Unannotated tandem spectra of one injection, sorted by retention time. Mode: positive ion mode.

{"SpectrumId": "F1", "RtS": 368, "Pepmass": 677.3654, "msms": [[84.080,110],[117.090,85],[122.981,105],[196.114,124],[203.022,118],[224.028,99],[236.937,110],[253.258,108],[263.259,89],[267.209,126],[269.169,122],[277.844,93],[288.255,91],[302.220,95],[387.242,105],[415.140,91],[430.855,89],[431.978,81],[434.962,81],[435.892,87],[437.194,999],[437.269,134],[438.195,426],[456.928,95],[459.174,130],[511.118,87],[624.330,85],[660.456,91]]}

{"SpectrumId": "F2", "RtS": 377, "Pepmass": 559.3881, "msms": [[56.021,55],[125.095,49],[159.064,46],[162.052,43],[167.111,58],[169.021,44],[173.165,64],[173.954,45],[225.091,45],[261.058,68],[270.181,202],[271.093,45],[271.189,67],[272.007,45],[272.200,999],[273.203,251],[274.208,46],[275.206,50],[288.196,652],[289.196,325],[290.202,137],[318.138,56],[320.870,45],[321.177,45],[335.151,45],[351.236,41],[356.914,48],[385.062,41]]}

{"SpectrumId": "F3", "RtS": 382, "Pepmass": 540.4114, "msms": [[101.063,105],[114.090,129],[115.084,154],[123.120,85],[157.117,230],[159.057,87],[163.159,107],[197.072,107],[202.113,107],[207.112,83],[251.165,79],[264.163,125],[270.187,259],[272.201,999],[273.204,99],[286.267,121],[291.025,81],[292.010,99],[311.069,95],[355.919,97],[374.963,89],[387.241,101],[423.247,77],[481.116,83],[485.004,113],[502.148,85],[507.395,99],[535.307,103]]}

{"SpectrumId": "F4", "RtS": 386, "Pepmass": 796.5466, "msms": [[147.116,144],[164.931,92],[184.086,94],[198.014,88],[235.181,92],[267.258,76],[275.163,82],[298.201,110],[335.250,128],[371.159,98],[379.101,132],[397.249,84],[407.938,102],[437.190,100],[450.711,106],[452.194,80],[507.248,84],[531.194,100],[561.891,90],[592.302,84],[653.541,177],[668.177,88],[671.011,122],[723.144,118],[731.927,84],[756.442,86],[793.410,90],[796.551,999]]}

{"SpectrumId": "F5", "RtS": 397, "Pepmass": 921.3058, "msms": [[88.935,271],[124.141,238],[172.990,333],[185.131,238],[187.073,290],[282.278,999],[282.342,247],[283.279,290],[300.294,247],[302.179,228],[321.198,233],[337.193,214],[433.939,224],[466.002,262],[483.146,300],[517.394,247],[518.326,219],[523.230,219],[593.866,219],[632.013,262],[676.041,238],[693.022,233],[733.875,233],[776.214,262],[833.233,238],[846.003,243],[883.069,238],[900.969,266]]}

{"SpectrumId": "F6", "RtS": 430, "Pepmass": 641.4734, "msms": [[85.046,67],[134.092,88],[138.129,57],[155.088,67],[185.072,57],[188.089,81],[200.959,54],[215.218,81],[237.158,51],[265.166,51],[297.165,67],[308.033,81],[317.206,92],[318.215,103],[321.270,51],[323.250,65],[326.216,82],[338.362,73],[341.201,86],[343.149,112],[343.222,999],[343.295,51],[343.751,54],[344.223,450],[344.666,60],[345.226,117],[347.246,77],[347.324,64]]}

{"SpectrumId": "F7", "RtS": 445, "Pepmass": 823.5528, "msms": [[146.103,47],[154.129,50],[184.072,74],[184.091,79],[185.080,86],[221.867,44],[237.198,47],[263.230,58],[273.264,58],[274.982,46],[316.732,47],[317.801,49],[319.227,48],[357.192,108],[361.272,44],[362.755,69],[381.262,43],[414.222,53],[523.080,44],[526.287,164],[527.318,999],[528.322,335],[528.380,45],[528.440,50],[529.228,45],[529.330,81],[546.342,48],[711.371,52]]}

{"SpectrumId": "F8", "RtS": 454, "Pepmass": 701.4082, "msms": [[94.088,38],[95.086,58],[109.099,37],[126.004,41],[133.081,43],[135.118,66],[177.113,62],[182.063,38],[184.073,999],[185.078,73],[188.099,36],[200.951,46],[211.134,66],[265.253,68],[315.105,257],[333.111,47],[357.192,38],[409.294,151],[410.297,36],[412.302,42],[503.247,94],[522.739,40],[531.276,39],[555.352,90],[556.355,75],[563.501,193],[564.512,60],[701.407,489]]}

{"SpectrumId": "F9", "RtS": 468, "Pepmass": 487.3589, "msms": [[126.040,97],[137.070,99],[149.138,150],[180.055,86],[184.070,68],[186.063,62],[191.069,122],[199.000,60],[225.106,49],[245.224,105],[296.333,91],[297.203,111],[318.145,89],[321.231,128],[322.250,97],[338.365,93],[354.312,126],[419.791,89],[427.943,56],[445.280,66],[449.181,68],[453.886,49],[455.361,58],[472.327,84],[474.321,51],[485.390,62],[487.359,999]]}

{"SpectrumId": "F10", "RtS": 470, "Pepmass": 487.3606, "msms": [[89.065,131],[121.097,78],[133.104,127],[164.916,106],[169.008,103],[169.052,97],[190.965,86],[284.290,103],[338.384,82],[374.275,118],[385.168,92],[419.180,86],[421.247,105],[446.934,105],[447.220,43],[484.248,78],[484.353,92],[485.167,49],[485.294,56],[487.359,999]]}

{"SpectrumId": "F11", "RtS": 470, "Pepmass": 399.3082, "msms": [[123.114,232],[130.082,100],[184.076,212],[185.085,110],[188.954,70],[189.129,88],[193.196,136],[195.091,66],[227.187,112],[232.986,96],[255.093,112],[255.166,88],[264.267,100],[283.258,92],[314.176,114],[317.175,84],[327.175,126],[337.197,92],[357.207,46],[366.125,98],[376.232,114],[391.927,122],[397.456,46],[399.304,999]]}

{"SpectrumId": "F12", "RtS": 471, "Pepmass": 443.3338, "msms": [[102.063,99],[102.091,72],[107.088,108],[121.062,83],[131.089,113],[132.971,69],[151.153,69],[164.932,68],[208.132,82],[218.961,141],[236.198,107],[237.103,79],[248.793,97],[264.267,77],[265.264,97],[283.263,115],[284.261,192],[340.323,215],[341.933,121],[342.319,80],[351.248,71],[355.215,77],[368.217,79],[371.252,90],[399.237,97],[423.400,72],[441.417,88],[443.334,999]]}

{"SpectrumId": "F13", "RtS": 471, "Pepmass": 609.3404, "msms": [[80.959,142],[104.115,221],[129.094,108],[136.076,119],[155.136,153],[163.013,138],[184.076,438],[184.113,166],[190.954,115],[262.928,157],[279.301,145],[290.101,142],[293.136,123],[305.774,130],[321.238,157],[328.277,147],[333.313,106],[340.204,111],[351.252,119],[416.207,119],[425.259,111],[425.407,111],[462.316,123],[468.385,142],[490.291,108],[584.829,138],[590.463,121],[609.342,999]]}

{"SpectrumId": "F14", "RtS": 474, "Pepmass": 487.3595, "msms": [[109.099,70],[159.022,73],[163.106,75],[166.870,77],[205.040,75],[209.128,79],[213.155,110],[271.100,98],[272.135,129],[297.024,79],[345.234,82],[351.258,103],[355.229,96],[372.170,98],[373.180,61],[374.417,93],[376.204,84],[402.049,59],[417.379,65],[418.216,84],[419.038,120],[425.233,101],[435.788,80],[446.304,89],[481.155,59],[485.271,77],[485.306,75],[487.357,999]]}

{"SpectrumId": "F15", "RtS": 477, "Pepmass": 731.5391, "msms": [[86.098,38],[104.114,46],[129.100,42],[155.096,38],[184.074,512],[185.078,48],[209.971,33],[260.172,35],[288.697,36],[297.247,40],[345.245,36],[358.252,34],[371.232,31],[377.266,999],[377.317,107],[377.377,38],[378.270,238],[379.273,34],[419.249,36],[435.319,32],[449.906,35],[550.466,33],[564.495,35],[589.522,89],[590.528,32],[591.524,50],[633.568,35],[669.514,34]]}

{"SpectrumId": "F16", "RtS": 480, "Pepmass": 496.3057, "msms": [[103.039,68],[120.015,75],[140.900,67],[151.070,72],[155.009,104],[166.975,61],[171.082,65],[189.107,67],[252.272,83],[256.132,65],[259.080,64],[260.038,74],[260.165,999],[260.285,64],[261.163,254],[262.213,67],[263.989,60],[279.238,51],[296.159,50],[363.168,50],[375.295,75],[393.238,78],[437.315,99],[439.319,68],[456.279,51],[457.328,79],[465.295,64],[474.375,57]]}

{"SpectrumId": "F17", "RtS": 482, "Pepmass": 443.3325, "msms": [[123.116,103],[149.141,112],[166.062,114],[182.948,112],[184.070,220],[201.803,99],[202.122,136],[203.073,114],[230.091,130],[264.093,79],[264.257,68],[275.207,64],[283.262,92],[309.102,103],[320.237,88],[322.175,117],[336.890,110],[372.190,121],[377.262,134],[383.356,73],[429.257,88],[441.237,108],[441.279,81],[443.335,999]]}

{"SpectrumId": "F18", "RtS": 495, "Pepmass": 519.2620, "msms": [[105.069,161],[106.878,65],[158.006,103],[161.056,105],[185.137,159],[186.098,82],[237.014,118],[245.224,127],[247.118,103],[251.049,77],[275.187,86],[297.248,88],[307.109,99],[309.140,90],[313.201,80],[318.028,75],[319.228,65],[324.019,101],[363.180,153],[382.932,118],[397.380,84],[419.234,88],[429.281,88],[430.914,99],[439.835,84],[491.810,105],[517.403,86],[519.259,999]]}

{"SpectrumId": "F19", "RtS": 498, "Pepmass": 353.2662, "msms": [[82.062,150],[109.099,155],[114.091,161],[116.105,170],[124.999,132],[125.095,147],[145.054,168],[159.066,775],[160.076,344],[166.065,155],[170.092,165],[172.008,218],[172.076,999],[173.081,269],[184.072,362],[186.091,628],[187.092,161],[200.104,168],[201.106,144],[228.143,155],[229.142,221],[236.231,132],[256.167,132],[265.266,170],[284.199,144],[285.205,147],[296.336,138],[328.262,165]]}

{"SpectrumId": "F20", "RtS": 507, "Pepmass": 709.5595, "msms": [[95.086,12],[126.056,11],[133.947,11],[165.819,13],[184.072,37],[186.074,23],[237.915,12],[305.058,12],[317.954,13],[331.776,11],[335.250,12],[353.224,18],[353.267,990],[354.269,227],[354.333,11],[355.273,22],[356.262,12],[370.750,13],[378.330,27],[378.951,15],[379.120,13],[379.283,999],[379.400,12],[379.873,13],[380.286,226],[381.285,25],[565.513,25],[569.458,17]]}

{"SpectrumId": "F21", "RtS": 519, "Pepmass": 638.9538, "msms": [[89.057,212],[115.086,172],[233.173,304],[234.185,161],[244.854,155],[264.858,161],[265.250,169],[277.695,144],[282.078,161],[283.114,152],[311.283,144],[325.269,155],[339.284,138],[350.260,138],[353.165,169],[389.255,172],[419.233,158],[493.106,138],[525.179,192],[526.174,267],[540.392,172],[581.244,907],[582.241,190],[589.587,146],[604.591,169],[605.539,155],[636.526,149],[637.305,999]]}

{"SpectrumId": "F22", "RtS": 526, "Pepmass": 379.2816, "msms": [[104.961,80],[105.071,65],[118.086,66],[130.064,80],[138.857,74],[139.087,66],[146.057,69],[157.155,62],[159.069,539],[172.077,999],[173.082,137],[184.076,161],[185.075,85],[186.091,194],[204.083,69],[214.119,170],[218.014,98],[228.136,121],[242.158,95],[253.746,65],[264.265,77],[273.337,71],[299.094,65],[312.238,89],[323.211,73],[340.268,60],[363.365,76],[363.392,62]]}

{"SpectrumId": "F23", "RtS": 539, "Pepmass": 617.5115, "msms": [[117.069,247],[133.083,200],[184.074,207],[206.164,188],[227.923,175],[270.992,188],[290.003,172],[329.953,191],[330.994,175],[337.134,219],[351.970,229],[352.019,263],[360.294,179],[364.206,197],[393.136,197],[393.973,219],[394.252,175],[398.963,188],[455.995,272],[469.351,194],[477.995,344],[502.482,194],[540.008,645],[557.985,225],[578.791,188],[599.986,172],[615.577,335],[617.504,999]]}

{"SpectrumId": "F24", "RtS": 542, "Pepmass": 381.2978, "msms": [[87.043,358],[135.116,342],[140.994,304],[141.022,342],[154.962,271],[159.064,282],[160.073,364],[171.030,277],[171.064,348],[172.076,999],[174.985,293],[179.043,271],[184.074,326],[184.102,396],[185.007,380],[186.011,304],[186.087,315],[187.021,304],[189.004,288],[190.018,288],[199.007,342],[211.148,315],[219.043,277],[263.276,293],[282.172,358],[284.196,282],[312.234,619],[338.238,337]]}

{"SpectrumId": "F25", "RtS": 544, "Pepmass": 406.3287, "msms": [[109.105,480],[111.044,634],[129.046,471],[136.078,461],[137.096,442],[138.061,365],[139.119,509],[182.091,605],[184.071,999],[190.103,615],[195.089,365],[197.022,547],[209.105,490],[217.117,461],[218.032,615],[264.268,490],[266.164,586],[269.185,442],[296.199,605],[305.807,403],[318.234,605],[327.294,490],[340.218,490],[360.312,836],[361.331,874],[363.175,711],[375.202,394],[391.143,394]]}

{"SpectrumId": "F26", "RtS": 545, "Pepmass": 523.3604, "msms": [[109.103,128],[118.093,135],[121.106,121],[133.099,140],[180.097,113],[197.109,154],[211.096,222],[212.093,145],[223.089,125],[228.234,138],[251.127,159],[257.243,147],[267.121,138],[269.087,169],[282.279,159],[285.088,133],[310.301,116],[313.273,282],[314.281,162],[315.226,145],[327.218,111],[386.315,111],[399.232,191],[419.152,111],[425.390,140],[441.337,157],[446.375,169],[523.359,999]]}

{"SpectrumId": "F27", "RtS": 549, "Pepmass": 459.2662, "msms": [[109.099,115],[134.062,137],[143.093,108],[183.135,155],[184.132,121],[187.014,137],[197.032,128],[199.106,108],[208.043,135],[227.205,103],[233.152,204],[251.152,108],[291.081,999],[292.080,319],[293.088,94],[312.301,115],[347.142,730],[347.268,141],[348.143,234],[350.149,97],[356.324,101],[371.224,103],[383.165,117],[403.205,462],[404.218,101],[405.213,108],[412.278,135],[419.280,141]]}

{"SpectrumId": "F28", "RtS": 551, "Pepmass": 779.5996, "msms": [[95.084,19],[101.000,17],[104.107,17],[146.983,47],[182.979,19],[184.074,194],[185.079,16],[187.005,16],[197.962,46],[198.958,22],[235.242,17],[351.202,27],[381.299,139],[382.302,39],[383.299,26],[385.152,19],[421.291,999],[421.387,40],[422.117,19],[422.294,250],[423.207,17],[423.301,42],[437.219,18],[441.224,40],[577.511,24],[599.506,46],[723.488,19],[776.574,17]]}

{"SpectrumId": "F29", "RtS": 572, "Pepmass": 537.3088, "msms": [[109.101,44],[122.101,39],[132.103,40],[140.970,48],[172.139,50],[184.070,44],[247.239,41],[253.973,47],[256.266,42],[258.137,40],[260.247,40],[264.263,45],[266.279,46],[279.174,44],[282.152,53],[282.281,116],[284.298,75],[285.282,41],[299.066,39],[309.318,43],[313.253,46],[332.079,40],[348.982,40],[367.209,52],[405.324,39],[419.257,53],[522.520,42],[537.311,999]]}

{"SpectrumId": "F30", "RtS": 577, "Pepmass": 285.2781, "msms": [[93.065,164],[113.056,292],[142.960,185],[144.079,218],[144.994,206],[146.059,226],[146.112,304],[147.068,547],[158.058,181],[161.046,201],[167.857,247],[172.073,230],[174.056,201],[175.063,999],[184.072,226],[186.055,859],[187.057,230],[188.071,719],[192.059,230],[200.064,275],[201.077,259],[202.084,218],[202.866,169],[210.885,189],[212.882,164],[214.116,177],[224.156,177],[254.867,177]]}

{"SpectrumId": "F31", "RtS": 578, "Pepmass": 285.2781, "msms": [[70.990,97],[81.071,97],[93.069,117],[96.086,106],[103.053,111],[115.060,111],[119.073,104],[123.119,109],[129.064,106],[130.064,171],[133.056,101],[143.060,127],[146.060,456],[147.069,191],[148.068,116],[152.065,119],[168.055,101],[174.055,107],[174.972,119],[175.063,999],[175.087,166],[183.086,102],[186.055,845],[187.058,141],[187.160,106],[188.068,288],[200.069,181],[202.089,109]]}

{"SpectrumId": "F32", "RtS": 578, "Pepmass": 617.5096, "msms": [[83.929,134],[117.103,158],[200.967,130],[232.163,119],[318.205,130],[330.243,224],[331.236,132],[334.227,143],[336.955,136],[371.235,151],[371.955,126],[372.024,124],[391.986,181],[413.980,258],[415.966,164],[455.988,147],[477.938,126],[477.995,162],[504.466,121],[532.550,121],[540.001,530],[558.024,537],[558.188,126],[578.532,149],[602.036,138],[615.447,173],[615.587,160],[617.507,999]]}

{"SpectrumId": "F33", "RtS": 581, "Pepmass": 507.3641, "msms": [[101.071,72],[109.104,80],[123.056,91],[133.083,119],[159.099,69],[195.099,124],[195.179,79],[197.151,72],[227.049,69],[237.096,82],[251.126,79],[252.126,78],[252.271,77],[278.152,72],[296.331,101],[313.272,78],[325.129,87],[325.362,74],[335.293,75],[337.273,72],[380.248,79],[405.344,77],[425.258,70],[463.354,143],[505.257,73],[505.393,77],[505.429,97],[507.361,999]]}

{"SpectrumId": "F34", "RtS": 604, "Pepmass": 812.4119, "msms": [[87.048,43],[175.135,43],[184.073,999],[185.076,91],[215.138,42],[233.172,60],[244.167,48],[264.269,170],[265.271,54],[362.191,47],[370.369,48],[464.126,50],[466.142,96],[480.114,76],[539.170,45],[549.487,59],[604.592,87],[616.608,185],[617.601,90],[627.537,51],[634.615,100],[749.513,60],[751.359,54],[794.405,86],[795.400,54],[796.664,50],[809.388,45],[810.598,62]]}

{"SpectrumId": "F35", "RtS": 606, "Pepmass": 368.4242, "msms": [[119.084,116],[121.060,99],[134.103,128],[149.129,142],[151.143,97],[183.186,183],[184.070,145],[184.191,109],[215.212,68],[228.111,63],[229.115,99],[247.233,104],[252.253,87],[264.270,97],[265.279,99],[291.151,133],[294.188,154],[311.290,92],[312.251,92],[324.323,104],[324.391,58],[325.317,130],[366.136,118],[366.304,72],[366.343,113],[368.424,999]]}

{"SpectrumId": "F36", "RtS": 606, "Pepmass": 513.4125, "msms": [[98.984,124],[102.087,128],[111.120,117],[133.085,149],[146.023,107],[155.123,163],[184.073,128],[211.091,128],[243.124,138],[244.192,203],[254.246,114],[256.264,175],[275.170,112],[276.227,114],[283.258,121],[284.268,205],[285.279,112],[296.333,154],[363.259,126],[381.808,110],[397.360,133],[399.030,119],[399.320,107],[446.291,124],[468.366,107],[499.324,135],[511.663,145],[513.410,999]]}

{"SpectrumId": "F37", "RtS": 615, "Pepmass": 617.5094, "msms": [[87.042,348],[89.061,453],[156.157,453],[181.086,348],[242.090,388],[259.195,368],[281.951,348],[333.196,592],[335.256,473],[351.974,355],[374.175,315],[377.304,381],[398.665,348],[432.305,447],[433.330,342],[439.218,381],[475.991,381],[496.400,335],[538.016,394],[539.999,598],[555.449,342],[558.014,730],[573.360,401],[611.320,467],[615.458,460],[615.575,690],[615.678,375],[617.515,999]]}

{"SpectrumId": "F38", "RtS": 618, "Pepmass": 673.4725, "msms": [[80.951,381],[87.048,468],[111.089,375],[151.109,462],[157.120,999],[175.146,416],[177.119,335],[206.141,364],[215.167,479],[228.129,347],[233.174,722],[234.222,324],[235.160,474],[260.163,324],[273.209,387],[296.193,306],[339.295,341],[359.288,341],[372.248,497],[441.233,352],[447.334,370],[535.472,468],[535.952,370],[629.387,398],[629.541,341],[655.464,358],[671.483,797],[671.607,393]]}

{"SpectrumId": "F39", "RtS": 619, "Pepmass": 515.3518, "msms": [[117.092,140],[123.045,195],[124.117,169],[148.123,135],[202.860,140],[226.893,140],[251.045,358],[255.239,149],[256.270,160],[291.086,143],[307.112,323],[308.120,169],[314.151,160],[341.168,189],[348.143,163],[363.167,263],[364.178,137],[370.206,183],[381.801,180],[401.241,180],[404.177,166],[429.338,175],[440.306,143],[453.797,180],[473.277,177],[512.506,155],[513.421,215],[515.353,999]]}

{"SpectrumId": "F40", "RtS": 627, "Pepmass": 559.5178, "msms": [[93.069,39],[125.091,33],[154.092,44],[161.089,44],[185.075,34],[209.120,31],[228.114,43],[268.257,40],[282.279,37],[307.108,32],[310.309,60],[324.330,33],[326.159,31],[354.968,37],[407.328,33],[417.404,38],[420.239,34],[483.255,42],[485.329,47],[515.324,62],[516.007,34],[518.428,34],[519.409,38],[529.560,37],[535.883,37],[541.391,33],[556.534,37],[559.517,999]]}

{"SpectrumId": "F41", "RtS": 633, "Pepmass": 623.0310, "msms": [[95.954,147],[109.958,131],[116.156,129],[229.961,161],[264.265,303],[269.942,228],[281.291,135],[291.938,159],[292.930,176],[363.163,131],[393.966,159],[415.976,240],[435.007,131],[441.194,145],[455.982,242],[456.982,168],[475.998,204],[477.984,373],[540.004,999],[541.012,153],[558.013,509],[619.365,212],[619.519,168],[620.369,159],[621.045,135],[621.370,145],[621.467,180],[623.034,872]]}

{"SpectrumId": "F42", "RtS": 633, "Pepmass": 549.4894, "msms": [[101.069,833],[112.048,749],[115.964,805],[116.017,999],[123.087,791],[164.069,777],[166.092,694],[174.132,958],[183.062,638],[262.103,638],[264.266,736],[268.250,763],[282.291,721],[287.297,805],[298.345,860],[307.105,846],[327.185,958],[364.225,680],[377.253,666],[383.148,708],[419.237,694],[439.684,666],[473.303,749],[503.362,680],[504.384,680],[533.542,652],[546.364,721],[547.224,763]]}

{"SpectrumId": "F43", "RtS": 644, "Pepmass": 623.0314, "msms": [[100.117,198],[264.269,549],[265.269,230],[279.324,187],[329.964,206],[331.953,246],[339.299,228],[349.955,212],[356.017,206],[373.977,190],[393.969,214],[395.965,262],[399.151,222],[413.977,356],[415.973,276],[455.196,265],[455.985,447],[475.995,421],[477.987,632],[478.989,222],[494.003,351],[540.007,999],[541.010,386],[558.015,343],[620.535,228],[620.918,209],[621.418,187],[623.033,985]]}

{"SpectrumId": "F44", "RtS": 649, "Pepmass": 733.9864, "msms": [[101.093,115],[115.079,96],[122.105,92],[157.123,146],[164.002,85],[167.981,310],[184.073,999],[184.109,113],[185.989,108],[186.076,86],[260.159,99],[264.266,93],[301.209,173],[362.315,91],[377.211,88],[378.300,88],[380.313,88],[549.484,127],[575.509,160],[589.514,160],[590.521,242],[592.602,85],[616.560,85],[617.509,141],[730.491,86],[731.356,96],[731.595,116],[733.982,105]]}

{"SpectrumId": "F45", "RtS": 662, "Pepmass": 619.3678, "msms": [[88.075,336],[122.042,284],[125.995,237],[126.131,249],[229.922,233],[247.261,233],[255.919,225],[264.267,584],[306.051,225],[329.278,233],[346.276,249],[416.056,332],[435.261,225],[437.208,237],[447.346,233],[475.999,300],[476.991,225],[477.987,573],[486.318,233],[494.016,253],[540.008,450],[573.356,419],[577.189,229],[594.404,225],[616.572,794],[616.812,269],[617.396,344],[619.370,999]]}

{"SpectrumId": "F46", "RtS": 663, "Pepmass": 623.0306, "msms": [[99.019,242],[194.125,230],[227.990,234],[247.930,293],[252.268,234],[255.216,262],[264.269,383],[292.917,242],[326.208,226],[331.142,226],[340.351,230],[351.001,265],[353.949,297],[368.360,246],[393.969,414],[395.958,344],[413.977,308],[475.992,320],[477.990,683],[540.002,999],[541.000,515],[553.384,265],[558.019,605],[582.987,293],[619.361,293],[620.365,238],[621.375,371],[623.029,937]]}

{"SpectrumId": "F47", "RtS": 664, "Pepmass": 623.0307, "msms": [[96.084,141],[161.915,125],[229.985,118],[247.930,114],[262.252,116],[264.269,159],[265.937,123],[267.944,118],[285.192,120],[287.947,223],[291.910,122],[313.274,208],[313.309,133],[331.956,127],[339.346,114],[349.968,141],[413.315,118],[413.972,237],[415.969,159],[421.123,125],[457.208,131],[475.994,178],[477.986,294],[540.002,568],[558.012,178],[620.366,172],[621.400,143],[623.028,999]]}

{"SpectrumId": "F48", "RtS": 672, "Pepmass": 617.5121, "msms": [[87.040,353],[99.995,361],[147.114,500],[153.053,538],[251.128,338],[262.261,753],[267.174,461],[291.939,430],[321.120,346],[322.058,400],[327.244,492],[351.952,384],[353.176,353],[373.046,430],[398.225,361],[400.287,346],[405.309,553],[411.975,507],[415.980,546],[499.809,361],[533.011,500],[543.461,392],[558.011,430],[559.501,346],[560.023,392],[615.519,346],[615.577,615],[617.518,999]]}

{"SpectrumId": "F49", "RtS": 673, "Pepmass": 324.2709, "msms": [[99.016,145],[100.021,129],[112.022,206],[125.027,89],[157.110,87],[170.064,147],[180.081,81],[180.982,65],[182.104,65],[186.226,129],[210.133,129],[213.117,59],[214.041,89],[228.898,91],[230.876,75],[238.160,71],[240.140,83],[310.316,79],[322.229,161],[324.271,999]]}

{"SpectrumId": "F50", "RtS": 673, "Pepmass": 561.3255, "msms": [[151.148,124],[243.050,121],[244.291,127],[273.179,150],[281.297,127],[282.285,206],[290.277,166],[309.214,107],[310.314,308],[314.204,138],[362.407,144],[366.368,127],[370.352,186],[407.309,152],[419.238,104],[431.380,127],[468.684,133],[474.347,130],[486.670,121],[495.405,158],[515.312,395],[557.490,124],[558.452,133],[558.573,127],[559.381,999],[559.522,833],[559.588,277],[561.327,765]]}

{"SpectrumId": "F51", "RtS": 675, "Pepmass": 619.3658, "msms": [[121.064,222],[196.866,234],[236.252,242],[250.255,250],[252.273,318],[262.256,649],[264.263,370],[279.231,214],[288.937,226],[329.953,238],[339.287,222],[352.944,214],[353.198,238],[393.974,391],[394.007,214],[394.970,342],[402.835,205],[415.967,205],[435.257,246],[463.379,254],[475.989,383],[477.980,290],[479.456,222],[540.007,633],[558.007,407],[616.513,230],[616.570,342],[619.368,999]]}

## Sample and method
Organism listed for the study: Homo sapiens
Instrument: maXis
Preparation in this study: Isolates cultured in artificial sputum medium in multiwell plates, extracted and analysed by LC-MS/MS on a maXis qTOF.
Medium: artificial sputum medium
Material: culture
Project: CF Strains ASM Media
